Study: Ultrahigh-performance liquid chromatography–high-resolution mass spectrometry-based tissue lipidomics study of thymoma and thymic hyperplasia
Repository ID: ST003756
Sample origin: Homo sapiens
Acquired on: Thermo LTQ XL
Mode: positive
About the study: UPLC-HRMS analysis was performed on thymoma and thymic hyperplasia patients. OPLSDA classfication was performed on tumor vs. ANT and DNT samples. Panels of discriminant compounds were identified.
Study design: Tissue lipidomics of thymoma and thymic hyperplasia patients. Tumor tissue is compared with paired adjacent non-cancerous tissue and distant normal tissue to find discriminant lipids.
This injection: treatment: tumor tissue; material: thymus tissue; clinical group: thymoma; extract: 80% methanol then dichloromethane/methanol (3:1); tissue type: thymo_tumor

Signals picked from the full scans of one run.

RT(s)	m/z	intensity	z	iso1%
353	703.573	1.5e4	1	64
353	885.543	1.1e4	-	-
354	715.573	5.7e4	1	36
354	718.536	3.2e4	-	-
354	782.490	2.1e4	1	47
355	784.509	3.8e4	-	-
355	714.504	2.3e4	1	45
355	824.576	2.1e4	1	58
355	827.595	1.7e4	-	-
356	540.581	1.2e4	-	-
356	540.590	1.1e4	-	-
356	273.493	9.9e3	-	-
357	541.512	1.5e4	-	-
358	541.550	2.0e4	-	-
359	785.512	2.0e4	-	-
360	566.548	4.2e4	1	33
360	790.534	2.4e4	1	52
360	540.562	1.7e4	1	28
361	810.525	5.6e4	-	-
361	652.447	2.5e4	1	38
361	540.505	1.8e4	-	-
363	928.586	2.2e4	1	50
363	738.504	2.2e4	-	-
363	196.864	1.2e4	-	-
363	624.415	1.1e4	1	43
364	794.567	1.1e5	1	35
364	811.527	2.4e4	1	28
364	540.157	1.0e4	3	95
364	564.195	1.0e4	1	31
365	111.091	5.9e4	-	-
365	104.106	1.3e4	-	-
367	816.571	1.2e4	1	46
368	719.602	1.5e4	-	-
368	756.530	1.5e4	1	51
368	756.586	1.5e4	1	49
368	719.545	1.4e4	-	-
369	241.252	9.7e4	1	11
369	631.494	6.2e4	1	37
369	196.865	1.4e4	-	-
369	756.521	1.2e4	1	47
369	836.539	1.1e4	-	-
370	760.510	4.3e4	1	37
370	586.436	2.1e4	1	38
372	572.438	1.4e4	1	37
373	266.284	6.1e4	1	16
373	600.518	4.6e4	1	30
373	309.315	2.0e4	1	21
373	790.571	2.0e4	1	43
373	545.441	1.3e4	-	-
374	1075.832	1.8e4	-	-
375	1070.878	7.7e4	1	75
375	549.410	5.4e4	1	34
375	565.385	3.9e4	1	29
375	196.868	1.6e4	-	-
375	136.116	9.9e3	-	-
376	544.443	6.1e4	1	31
376	544.475	5.8e4	1	32
376	806.607	5.2e4	1	48
376	572.471	5.2e4	1	38
376	572.507	4.8e4	1	34
376	544.433	3.6e4	1	38
376	544.419	2.4e4	1	13
376	572.447	2.2e4	1	31
376	544.498	1.9e4	1	36
376	544.489	1.9e4	1	34
376	572.531	1.6e4	1	37
377	741.524	6.9e4	1	21
377	572.465	3.5e4	1	55
377	807.533	2.0e4	1	65
377	572.521	1.7e4	1	32
377	764.557	1.6e4	1	47
377	828.547	1.4e4	1	61
377	1076.835	1.4e4	-	-
377	573.467	1.2e4	-	-
377	201.645	1.2e4	2	44
377	807.503	1.1e4	-	-
377	544.395	9.8e3	-	-
378	196.864	1.8e4	-	-
378	198.734	1.3e4	-	-
378	807.522	9.8e3	1	74
379	786.526	2.8e4	-	-
379	544.437	2.4e4	1	57
379	572.517	1.8e4	1	37
379	922.533	1.1e4	1	61
380	806.621	1.6e4	1	50
380	572.537	1.4e4	-	-
380	807.619	1.3e4	-	-
380	806.688	1.0e4	-	-
381	790.537	2.0e4	-	-
382	132.101	7.1e4	-	-
382	806.515	1.3e4	-	-
382	787.529	1.3e4	-	-
382	572.454	1.3e4	-	-
383	807.547	1.5e4	1	70
383	691.572	9.9e3	1	38
384	1024.674	5.2e4	1	51
385	576.548	4.6e4	1	34
385	823.591	1.3e4	1	53
385	884.612	1.2e4	1	64
386	429.404	3.7e4	-	-
